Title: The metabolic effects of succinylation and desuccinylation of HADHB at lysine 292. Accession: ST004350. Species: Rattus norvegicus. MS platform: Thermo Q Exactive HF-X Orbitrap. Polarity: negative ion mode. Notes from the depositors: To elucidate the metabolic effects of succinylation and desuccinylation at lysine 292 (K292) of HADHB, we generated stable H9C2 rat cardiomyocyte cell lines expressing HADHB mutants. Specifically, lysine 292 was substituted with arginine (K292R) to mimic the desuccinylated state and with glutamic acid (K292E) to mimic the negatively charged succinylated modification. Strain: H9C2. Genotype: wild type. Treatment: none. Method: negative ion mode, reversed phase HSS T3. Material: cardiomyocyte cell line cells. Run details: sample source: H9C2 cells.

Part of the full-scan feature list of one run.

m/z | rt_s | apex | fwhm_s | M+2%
299.094 | 294 | 1.1e6 | 12 | -
165.074 | 294 | 5.4e5 | 10 | -
235.099 | 294 | 4.9e5 | 14 | -
278.143 | 294 | 2.6e6 | 4 | -
166.013 | 294 | 2.1e6 | 7 | -
351.112 | 294 | 1.2e6 | 12 | -
608.195 | 294 | 7.8e5 | 4 | -
169.122 | 294 | 5.7e5 | 21 | -
269.176 | 294 | 5.6e5 | 7 | -
155.034 | 294 | 4.6e5 | 12 | -
234.158 | 294 | 4.5e5 | 17 | -
213.112 | 295 | 3.5e6 | 7 | -
246.170 | 295 | 2.7e6 | 4 | -
230.122 | 295 | 2.0e6 | 6 | -
197.080 | 295 | 1.0e6 | 6 | -
514.168 | 295 | 7.2e5 | 4 | -
226.116 | 295 | 5.3e5 | 4 | -
147.044 | 296 | 3.2e6 | 4 | -
273.171 | 296 | 1.3e6 | 4 | -
274.202 | 296 | 1.2e6 | 4 | -
223.018 | 296 | 9.9e5 | 22 | -
181.086 | 296 | 8.5e5 | 21 | -
574.275 | 296 | 7.0e5 | 5 | -
296.186 | 296 | 6.0e5 | 7 | -
179.070 | 296 | 5.2e5 | 7 | -
394.132 | 296 | 5.1e5 | 7 | -
334.575 | 296 | 4.8e5 | 10 | -
180.066 | 296 | 4.7e5 | 10 | -
217.002 | 297 | 3.4e6 | 101 | -
556.230 | 297 | 2.9e6 | 4 | -
558.228 | 297 | 1.6e6 | 4 | -
269.249 | 297 | 1.1e6 | 75 | -
298.166 | 297 | 1.1e6 | 4 | -
99.044 | 297 | 9.6e5 | 30 | -
129.037 | 297 | 7.3e5 | 76 | -
125.059 | 297 | 5.5e5 | 17 | -
97.028 | 297 | 5.5e5 | 66 | -
283.137 | 297 | 3.0e6 | 4 | -
370.168 | 297 | 2.2e6 | 4 | -
155.001 | 297 | 2.1e6 | 81 | -
178.086 | 298 | 2.5e6 | 4 | -
167.070 | 298 | 1.7e6 | 5 | -
464.185 | 298 | 9.8e5 | 6 | -
618.302 | 298 | 5.0e5 | 10 | -
330.174 | 299 | 3.2e6 | 6 | -
544.177 | 299 | 7.3e5 | 4 | -
200.137 | 299 | 5.8e5 | 5 | -
157.013 | 299 | 5.1e5 | 19 | -
166.086 | 299 | 4.9e5 | 8 | -
231.124 | 300 | 7.9e5 | 12 | -
318.135 | 300 | 7.5e5 | 5 | -
222.113 | 300 | 5.2e5 | 13 | -
279.122 | 300 | 2.0e6 | 8 | -
558.232 | 300 | 1.1e6 | 5 | -
127.014 | 300 | 6.1e5 | 36 | -
136.862 | 300 | 5.4e5 | 54 | -
359.166 | 300 | 5.0e5 | 7 | -
125.096 | 301 | 5.6e6 | 5 | -
243.124 | 301 | 1.4e6 | 7 | -
308.151 | 301 | 9.7e5 | 4 | -
201.024 | 301 | 7.6e5 | 56 | -
209.081 | 301 | 7.0e5 | 7 | -
167.107 | 301 | 7.0e5 | 11 | -
91.027 | 301 | 4.8e5 | 16 | -
371.060 | 301 | 4.6e5 | 15 | -
211.096 | 302 | 1.5e6 | 9 | -
210.930 | 302 | 9.0e5 | 57 | -
168.029 | 302 | 5.4e5 | 11 | -
188.092 | 302 | 5.3e5 | 3 | -
232.974 | 303 | 2.6e6 | 99 | -
158.060 | 303 | 1.8e6 | 15 | -
269.088 | 303 | 1.4e6 | 10 | -
163.092 | 303 | 9.6e5 | 16 | -
88.003 | 303 | 9.0e5 | 86 | -
282.966 | 303 | 8.5e5 | 15 | -
165.055 | 303 | 7.5e5 | 9 | -
151.050 | 303 | 7.3e5 | 8 | -
586.241 | 303 | 7.1e5 | 5 | -
98.955 | 303 | 4.8e5 | 24 | -
144.029 | 303 | 4.6e5 | 14 | -
192.945 | 303 | 2.5e6 | 4 | -
145.086 | 303 | 1.2e6 | 10 | -
148.016 | 303 | 1.1e6 | 5 | -
501.214 | 303 | 6.9e5 | 11 | -
93.034 | 303 | 5.5e5 | 17 | -
285.170 | 303 | 5.2e5 | 17 | -
289.009 | 303 | 4.9e5 | 14 | -
227.129 | 304 | 6.3e6 | 5 | 7
195.102 | 304 | 4.0e6 | 6 | -
127.075 | 304 | 2.9e6 | 5 | -
357.222 | 304 | 2.7e6 | 5 | -
193.050 | 304 | 2.0e6 | 6 | -
160.052 | 304 | 1.4e6 | 5 | -
269.211 | 304 | 9.9e5 | 67 | -
257.058 | 304 | 8.0e5 | 5 | -
144.960 | 304 | 4.6e5 | 6 | -
181.973 | 305 | 3.2e6 | 5 | -
237.111 | 305 | 1.7e6 | 5 | -
377.036 | 305 | 1.6e6 | 12 | -
316.158 | 305 | 1.2e6 | 5 | -
287.150 | 305 | 1.0e6 | 5 | -
262.170 | 305 | 9.3e5 | 3 | -
347.242 | 305 | 8.9e5 | 2 | -
818.595 | 305 | 8.4e5 | 14 | -
322.166 | 305 | 7.8e5 | 11 | -
153.128 | 305 | 6.2e5 | 5 | -
134.006 | 305 | 5.2e5 | 5 | -
316.978 | 305 | 4.7e5 | 11 | -
209.066 | 305 | 4.6e5 | 12 | -
191.071 | 306 | 7.5e5 | 9 | -
141.055 | 306 | 5.9e5 | 75 | -
115.058 | 306 | 4.9e5 | 23 | -
386.211 | 307 | 3.2e6 | 5 | -
634.261 | 307 | 2.4e6 | 5 | -
348.143 | 307 | 2.2e6 | 5 | -
164.017 | 307 | 1.8e6 | 5 | -
490.223 | 307 | 1.1e6 | 4 | -
240.124 | 307 | 5.6e5 | 4 | -
154.990 | 307 | 2.8e6 | 5 | -
306.076 | 307 | 2.5e6 | 30 | -
524.243 | 307 | 2.1e6 | 3 | -
187.133 | 307 | 2.1e6 | 5 | -
301.069 | 307 | 9.5e5 | 11 | -
121.038 | 307 | 5.7e5 | 34 | -
260.102 | 307 | 5.6e5 | 24 | -
139.075 | 308 | 9.8e5 | 7 | -
192.102 | 308 | 8.8e5 | 6 | -
192.958 | 308 | 6.6e5 | 47 | -
205.087 | 308 | 5.7e5 | 9 | -
215.032 | 308 | 5.4e5 | 52 | -
96.976 | 308 | 5.1e5 | 7 | -
149.060 | 309 | 4.6e6 | 6 | -
464.185 | 309 | 1.4e6 | 6 | -
600.294 | 309 | 6.1e5 | 6 | -
509.290 | 309 | 5.1e5 | 8 | -
127.112 | 310 | 9.0e5 | 7 | -
176.092 | 310 | 6.0e5 | 65 | -
182.118 | 310 | 5.4e5 | 3 | -
514.282 | 310 | 2.1e6 | 10 | -
362.161 | 310 | 1.5e6 | 4 | -
508.176 | 310 | 1.3e6 | 3 | -
243.158 | 310 | 9.4e5 | 7 | -
151.076 | 310 | 6.4e5 | 6 | -
570.197 | 310 | 5.5e5 | 8 | -
161.036 | 310 | 5.4e5 | 6 | -
638.188 | 310 | 4.8e5 | 7 | -
324.178 | 311 | 4.3e6 | 4 | -
340.153 | 311 | 4.1e6 | 4 | -
300.135 | 311 | 3.2e6 | 4 | -
264.157 | 311 | 2.9e6 | 4 | -
225.148 | 311 | 2.5e6 | 4 | -
302.132 | 311 | 1.2e6 | 3 | -
257.176 | 311 | 9.3e5 | 10 | -
525.297 | 311 | 8.3e5 | 8 | -
310.165 | 311 | 6.6e5 | 3 | -
309.101 | 311 | 5.8e5 | 26 | -
415.066 | 311 | 5.5e5 | 3 | -
141.023 | 311 | 5.0e5 | 7 | -
83.035 | 311 | 4.8e5 | 38 | -
362.134 | 312 | 1.4e6 | 4 | -
314.197 | 312 | 1.3e6 | 4 | -
273.171 | 312 | 1.2e6 | 4 | -
335.177 | 312 | 1.1e6 | 6 | -
247.097 | 312 | 7.8e5 | 6 | -
235.133 | 312 | 6.5e5 | 8 | -
135.894 | 312 | 5.3e5 | 18 | -
119.049 | 312 | 5.1e5 | 7 | -
111.044 | 312 | 5.1e5 | 33 | -
338.048 | 312 | 4.6e5 | 22 | -
299.025 | 312 | 1.8e6 | 6 | -
283.154 | 312 | 1.6e6 | 5 | -
379.132 | 312 | 1.2e6 | 4 | -
244.100 | 312 | 9.3e5 | 6 | -
590.200 | 312 | 8.9e5 | 8 | -
109.028 | 312 | 4.9e5 | 12 | -
280.622 | 312 | 4.5e5 | 7 | -
317.159 | 313 | 8.3e5 | 4 | -
114.019 | 313 | 7.8e5 | 75 | -
269.176 | 313 | 5.2e5 | 7 | -
401.086 | 314 | 2.7e6 | 5 | -
271.118 | 314 | 1.2e6 | 7 | -
221.118 | 314 | 6.9e5 | 10 | -
212.910 | 314 | 5.2e5 | 4 | -
483.273 | 314 | 4.6e5 | 16 | -
115.920 | 314 | 4.6e5 | 5 | -
450.172 | 315 | 3.8e6 | 4 | -
306.169 | 315 | 6.6e5 | 6 | -
258.153 | 315 | 6.0e5 | 3 | -
184.007 | 315 | 5.4e5 | 5 | -
558.229 | 315 | 5.7e6 | 4 | -
227.127 | 315 | 4.0e6 | 8 | -
219.066 | 315 | 1.2e6 | 4 | -
183.138 | 315 | 8.7e5 | 7 | -
224.027 | 316 | 3.9e6 | 5 | -
255.054 | 316 | 2.5e6 | 4 | -
225.024 | 316 | 2.4e6 | 5 | -
165.054 | 316 | 1.4e6 | 7 | -
410.163 | 316 | 6.0e5 | 7 | -
291.031 | 316 | 5.5e5 | 4 | -
168.029 | 316 | 5.3e5 | 16 | -
